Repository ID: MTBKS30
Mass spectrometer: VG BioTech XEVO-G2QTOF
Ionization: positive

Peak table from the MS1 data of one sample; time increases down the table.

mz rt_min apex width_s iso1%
114.017 10.18 1.3e2 3 -
174.956 10.19 1.1e2 5 -
101.071 10.19 1.7e2 6 -
149.931 10.20 1.8e2 5 -
130.049 10.21 2.7e2 4 -
85.075 10.21 1.3e2 2 -
281.243 10.21 1.8e2 2 -
148.061 10.21 2.3e2 3 -
132.532 10.21 1.4e2 1 -
335.200 10.21 1.1e2 1 -
160.097 10.22 2.0e2 2 -
176.092 10.22 1.4e2 2 -
160.093 10.22 1.3e2 1 -
109.520 10.23 1.2e2 1 -
284.261 10.23 1.2e2 2 -
188.957 10.23 2.2e2 3 -
94.045 10.23 1.9e2 10 -
131.528 10.23 1.4e2 2 -
284.270 10.23 1.2e2 3 -
114.015 10.24 1.1e2 4 -
160.983 10.24 1.1e2 4 -
286.907 10.24 1.1e2 2 -
101.068 10.25 1.1e2 3 -
165.983 10.25 1.1e2 1 -
355.111 10.25 1.1e2 3 -
255.232 10.25 1.5e2 2 -
156.992 10.26 1.9e2 1 -
149.934 10.26 1.5e2 2 -
85.077 10.27 1.4e2 2 -
149.025 10.27 1.4e2 4 -
381.078 10.27 1.1e2 4 -
297.241 10.27 1.9e2 2 -
279.234 10.27 1.4e2 3 -
151.035 10.27 1.3e2 2 -
190.956 10.28 2.1e2 3 -
182.961 10.28 2.2e2 3 -
132.529 10.28 1.5e2 2 -
171.143 10.29 2.1e2 3 -
223.988 10.29 2.5e2 2 -
140.997 10.29 1.8e2 7 -
255.228 10.29 1.3e2 2 -
127.038 10.29 1.1e2 3 -
381.075 10.30 1.6e2 2 -
224.167 10.30 1.3e2 2 -
171.150 10.30 1.2e2 3 -
101.070 10.30 1.7e2 5 -
148.059 10.31 2.5e2 2 -
185.988 10.31 1.3e2 2 -
149.929 10.31 1.8e2 2 -
99.512 10.31 1.2e2 5 -
190.958 10.31 1.7e2 4 -
147.931 10.32 1.7e2 3 -
141.980 10.32 1.5e2 3 -
256.916 10.32 1.2e2 4 -
142.992 10.33 1.2e2 4 -
182.957 10.33 1.2e2 3 -
321.225 10.33 1.1e2 5 -
163.044 10.35 1.2e2 3 -
186.978 10.35 2.0e2 3 -
148.062 10.35 2.0e2 6 -
284.270 10.35 1.2e2 3 -
151.034 10.36 1.3e2 3 -
188.957 10.36 2.0e2 5 -
449.108 10.36 2.0e2 1 -
132.530 10.36 1.3e2 4 -
110.017 10.36 1.2e2 1 -
142.122 10.37 3.2e2 8 -
160.095 10.37 2.4e2 3 -
92.503 10.37 1.1e2 1 -
112.518 10.37 3.3e2 5 -
141.985 10.37 2.1e2 3 -
281.249 10.37 1.8e2 4 -
109.522 10.37 1.2e2 1 -
147.072 10.37 1.2e2 5 -
267.265 10.37 1.2e2 1 -
190.954 10.38 1.5e2 3 -
381.073 10.38 1.3e2 2 -
381.085 10.38 1.4e2 3 -
223.992 10.39 2.6e2 2 -
186.982 10.39 3.3e2 3 -
176.091 10.40 1.9e2 3 -
148.059 10.40 2.7e2 1 -
251.137 10.40 1.5e2 4 -
149.024 10.40 1.4e2 1 -
94.045 10.41 3.3e2 3 -
190.959 10.41 1.7e2 4 -
228.228 10.41 1.2e2 1 -
381.078 10.41 1.8e2 2 -
104.106 10.41 1.5e2 1 -
255.232 10.41 2.1e2 3 -
151.036 10.41 1.5e2 5 -
140.995 10.42 2.0e2 8 -
163.038 10.42 2.9e2 6 -
156.988 10.43 1.8e2 3 -
158.961 10.43 1.6e2 2 -
160.982 10.43 1.3e2 2 -
297.239 10.43 1.2e2 2 -
186.979 10.44 3.5e2 3 -
112.519 10.44 3.3e2 8 -
163.044 10.44 1.5e2 2 -
156.992 10.45 1.8e2 4 -
110.021 10.45 1.6e2 2 -
449.112 10.45 1.2e2 2 -
186.985 10.45 2.1e2 1 -
449.097 10.45 1.6e2 1 -
174.958 10.45 1.3e2 2 -
267.267 10.45 1.6e2 5 -
465.167 10.45 1.1e2 1 -
110.018 10.46 2.4e2 3 -
284.907 10.46 2.3e2 2 -
223.989 10.46 3.5e2 8 -
328.321 10.46 1.4e2 1 -
130.049 10.47 3.3e2 4 -
148.061 10.47 3.0e2 2 -
91.503 10.47 2.3e2 2 -
281.244 10.47 1.8e2 7 -
125.096 10.47 1.3e2 2 -
284.261 10.48 1.1e2 2 -
173.134 10.48 3.0e2 4 -
313.274 10.48 1.5e2 2 -
255.230 10.49 2.0e2 1 -
171.144 10.49 1.4e2 3 -
149.930 10.49 2.1e2 5 -
284.915 10.49 1.5e2 3 -
85.075 10.50 1.6e2 3 -
182.961 10.50 2.0e2 4 -
156.991 10.50 1.7e2 5 -
355.094 10.53 1.0e2 3 -
114.017 10.54 1.1e2 2 -
160.980 10.54 1.1e2 3 -
156.987 10.55 1.9e2 2 -
132.531 10.55 1.4e2 2 -
297.238 10.55 1.4e2 1 -
449.100 10.55 1.3e2 6 -
141.982 10.56 2.4e2 7 -
186.988 10.56 2.1e2 2 -
188.958 10.56 2.2e2 4 -
171.147 10.56 1.7e2 2 -
110.021 10.57 2.3e2 1 -
190.953 10.57 1.3e2 3 -
101.069 10.57 1.7e2 4 -
149.931 10.57 1.8e2 2 -
220.536 10.57 1.2e2 2 -
279.223 10.57 1.0e2 3 -
163.038 10.59 2.6e2 4 -
147.928 10.59 2.2e2 1 -
199.169 10.59 1.7e2 1 -
267.261 10.59 1.7e2 3 -
265.250 10.59 1.2e2 1 -
142.124 10.59 1.7e2 1 -
188.952 10.59 1.5e2 2 -
147.932 10.60 1.7e2 2 -
130.049 10.60 1.3e2 1 -
113.014 10.60 2.6e2 3 -
190.958 10.60 2.4e2 1 -
195.991 10.60 1.2e2 6 -
255.229 10.61 1.5e2 2 -
182.963 10.61 2.4e2 2 -
158.960 10.61 1.6e2 3 -
281.250 10.61 1.1e2 3 -
110.018 10.62 1.5e2 1 -
156.990 10.62 1.8e2 6 -
199.175 10.63 1.5e2 2 -
176.089 10.63 1.1e2 2 -
160.985 10.63 1.6e2 2 -
284.911 10.64 2.5e2 2 -
101.070 10.64 2.8e2 2 -
149.025 10.64 1.2e2 4 -
131.535 10.64 2.1e2 4 -
128.106 10.64 1.1e2 2 -
223.986 10.65 3.5e2 3 -
281.244 10.65 1.5e2 6 -
286.902 10.65 1.2e2 1 -
153.136 10.66 1.5e2 3 -
160.980 10.66 1.4e2 2 -
131.532 10.66 3.6e2 3 -
188.957 10.66 1.9e2 3 -
255.233 10.66 1.5e2 4 -
110.024 10.66 1.1e2 4 -
114.014 10.66 1.4e2 2 -
182.959 10.67 1.6e2 5 -
147.929 10.67 1.9e2 5 -
165.988 10.70 1.5e2 1 -
284.909 10.71 3.5e2 1 -
142.121 10.71 2.6e2 5 -
130.049 10.71 1.7e2 1 -
174.958 10.71 1.2e2 3 -
141.986 10.71 1.8e2 4 -
265.250 10.71 1.4e2 3 -
190.956 10.72 2.0e2 4 -
110.020 10.73 2.8e2 2 -
91.503 10.73 3.1e2 3 -
112.518 10.74 3.6e2 3 -
186.983 10.74 3.3e2 4 -
90.501 10.74 2.8e2 1 -
114.017 10.74 1.1e2 4 -
102.126 10.74 1.7e2 2 -
223.995 10.75 1.3e2 3 -
141.983 10.75 3.2e2 2 -
140.996 10.75 1.6e2 2 -
255.209 10.75 1.1e2 2 -
99.511 10.75 1.1e2 3 -
185.988 10.75 1.1e2 2 -
156.991 10.76 2.2e2 1 -
171.153 10.76 1.7e2 2 -
224.163 10.76 1.5e2 1 -
131.537 10.76 1.1e2 1 -
128.107 10.76 1.2e2 3 -
284.915 10.77 2.8e2 2 -
255.235 10.77 1.7e2 1 -
132.533 10.77 1.5e2 3 -
195.994 10.77 1.1e2 3 -
182.963 10.77 1.2e2 4 -
149.926 10.78 1.4e2 3 -
104.107 10.78 1.4e2 4 -
190.959 10.78 1.4e2 5 -
377.322 10.78 1.5e2 2 -
188.961 10.79 2.0e2 6 -
160.982 10.80 1.3e2 1 -
147.930 10.80 1.3e2 1 -
128.105 10.81 1.3e2 2 -
153.140 10.81 1.0e2 2 -
224.163 10.82 1.6e2 2 -
139.991 10.82 1.2e2 2 -
202.180 10.82 1.1e2 4 -
319.287 10.82 1.2e2 2 -
265.249 10.83 1.6e2 4 -
336.318 10.83 1.2e2 2 -
151.111 10.83 1.1e2 3 -
299.256 10.84 1.9e2 2 -
224.169 10.84 2.0e2 3 -
147.936 10.84 1.2e2 6 -
247.243 10.84 1.1e2 3 -
449.109 10.87 1.8e2 7 -
422.377 10.87 1.5e2 3 -
163.037 10.88 1.6e2 7 -
811.517 10.88 1.3e2 4 -
282.244 10.88 1.1e2 3 -
223.987 10.89 2.8e2 9 -
381.082 10.89 2.1e2 7 -
591.379 10.89 2.1e2 4 -
282.278 10.89 1.8e2 10 -
715.201 10.89 1.5e2 2 -
469.265 10.89 1.2e2 4 -
285.272 10.89 1.2e2 5 -
219.211 10.89 1.2e2 5 -
89.506 10.89 1.1e2 3 -
295.228 10.89 1.7e2 6 -
267.237 10.89 1.6e2 4 -
445.127 10.89 1.6e2 4 -
767.501 10.89 1.3e2 5 -
369.235 10.89 1.3e2 5 -
136.062 10.89 1.2e2 4 -
89.503 10.89 1.1e2 4 -
123.116 10.89 1.1e2 9 -
746.560 10.89 1.1e2 13 -
235.177 10.90 2.0e2 3 -
731.366 10.90 1.6e2 4 -
371.258 10.91 3.0e2 11 -
335.197 10.91 1.8e2 5 -
187.124 10.91 1.4e2 4 -
255.215 10.91 1.2e2 5 -
151.149 10.91 1.1e2 8 -
415.287 10.92 3.4e2 5 -
466.413 10.92 3.0e2 4 -
465.378 10.92 2.7e2 8 -
241.214 10.92 2.6e2 2 -
263.237 10.92 2.1e2 5 -
503.325 10.92 1.9e2 3 -
321.223 10.92 1.9e2 2 -
97.101 10.92 1.7e2 9 -
635.409 10.92 1.7e2 6 -
109.099 10.92 1.7e2 16 -
158.153 10.92 1.6e2 5 -
125.096 10.92 1.6e2 5 -
509.393 10.92 1.4e2 9 -
259.200 10.92 1.2e2 3 -
333.299 10.93 3.5e2 11 -
422.365 10.93 3.0e2 4 -
411.210 10.93 2.5e2 6 -
227.200 10.93 2.2e2 6 -
279.156 10.93 2.0e2 3 -
285.277 10.93 1.7e2 4 -
614.478 10.93 1.7e2 3 -
109.103 10.93 1.3e2 6 -
177.058 10.93 1.0e2 5 -
411.215 10.93 2.9e2 8 -
282.251 10.93 2.7e2 2 -
382.247 10.93 2.4e2 1 -
151.095 10.93 1.9e2 9 -
130.159 10.93 1.6e2 8 -
182.964 10.93 1.4e2 6 -
111.522 10.93 1.2e2 10 -
213.183 10.93 1.2e2 7 -
547.357 10.94 3.4e2 13 -
599.392 10.94 2.6e2 3 -
615.393 10.94 1.9e2 4 -
335.204 10.94 1.9e2 2 -
715.190 10.94 1.4e2 6 -
197.116 10.94 1.4e2 5 -
291.193 10.94 1.3e2 7 -
228.197 10.94 1.2e2 4 -
383.258 10.95 2.8e2 4 -
723.471 10.95 2.5e2 5 -
250.155 10.95 2.2e2 4 -
153.138 10.95 2.1e2 4 -
241.216 10.95 2.1e2 8 -
316.202 10.95 2.0e2 3 -
658.510 10.95 2.0e2 4 -
378.357 10.95 1.2e2 5 -
289.178 10.95 1.1e2 4 -
167.102 10.95 1.1e2 5 -
279.161 10.96 3.1e2 7 -
615.411 10.96 2.7e2 7 -
235.133 10.96 2.3e2 5 -
391.273 10.96 2.2e2 5 -
236.146 10.96 1.8e2 6 -
163.112 10.96 1.8e2 3 -
394.352 10.96 1.7e2 5 -
353.207 10.96 1.5e2 5 -
167.107 10.96 1.4e2 5 -
665.426 10.96 1.1e2 6 -
482.406 10.97 3.6e2 6 -
297.245 10.97 3.3e2 4 -
136.020 10.97 2.4e2 18 -
349.180 10.97 1.6e2 9 -
295.235 10.97 1.5e2 3 -
102.073 10.97 1.5e2 5 -
311.224 10.97 1.3e2 6 -
511.267 10.97 1.3e2 11 -
139.987 10.97 1.3e2 13 -
371.255 10.98 3.4e2 9 -
182.986 10.98 2.0e2 7 -
633.427 10.98 1.7e2 7 -
570.460 10.98 1.7e2 4 -
179.063 10.98 1.5e2 13 -
511.221 10.98 1.4e2 6 -
518.361 10.98 1.2e2 6 -
227.203 10.98 1.1e2 7 -
459.323 10.99 3.1e2 8 -
269.248 10.99 1.9e2 9 -
143.128 10.99 1.5e2 5 -
466.403 10.99 1.2e2 5 -
527.436 10.99 1.2e2 5 -
767.481 10.99 1.2e2 10 -
281.295 10.99 1.1e2 7 -
391.281 11.02 2.6e2 6 -
549.171 11.02 2.4e2 5 -
351.191 11.02 2.0e2 7 -
927.245 11.02 1.5e2 9 -
158.117 11.02 1.5e2 11 -
702.536 11.02 1.3e2 10 -
335.191 11.03 2.1e2 6 -
354.410 11.03 1.4e2 5 -
711.378 11.03 1.4e2 8 -
195.125 11.03 1.2e2 7 -
207.160 11.04 3.1e2 16 -
297.240 11.04 2.5e2 13 -
565.146 11.04 2.3e2 3 -
187.126 11.04 2.3e2 11 -
341.208 11.04 1.8e2 2 -
102.090 11.04 1.3e2 11 -
309.210 11.04 1.1e2 6 -
114.091 11.04 1.1e2 10 -
255.230 11.05 3.1e2 9 -
268.084 11.05 3.0e2 14 -
391.291 11.05 2.3e2 7 -
367.188 11.05 2.3e2 9 -
591.379 11.05 2.2e2 9 -
130.156 11.05 2.2e2 7 -
293.215 11.05 2.1e2 8 -
195.121 11.05 2.1e2 13 -
438.372 11.05 1.9e2 5 -
245.108 11.05 1.6e2 9 -
415.272 11.05 1.3e2 7 -
233.078 11.05 1.2e2 3 -
335.228 11.05 1.1e2 8 -
509.186 11.06 2.0e2 7 -
612.324 11.06 2.0e2 7 -
295.226 11.06 1.7e2 10 -
88.076 11.06 1.7e2 8 -
542.269 11.06 1.5e2 4 -
254.146 11.06 1.3e2 6 -
241.157 11.06 1.3e2 13 -
347.173 11.06 1.3e2 7 -
271.282 11.07 2.8e2 7 -
415.187 11.07 1.3e2 2 -
279.227 11.09 3.0e2 6 -
611.313 11.09 2.8e2 8 -
184.131 11.09 2.5e2 7 -
345.245 11.09 1.7e2 6 -
611.334 11.10 2.1e2 8 -
565.158 11.10 2.1e2 4 -
349.176 11.10 2.0e2 8 -
231.099 11.10 1.4e2 7 -
377.229 11.10 1.3e2 4 -
139.112 11.10 1.1e2 7 -
295.230 11.11 1.5e2 8 -
381.165 11.11 1.0e2 11 -
235.180 11.15 3.5e2 16 -
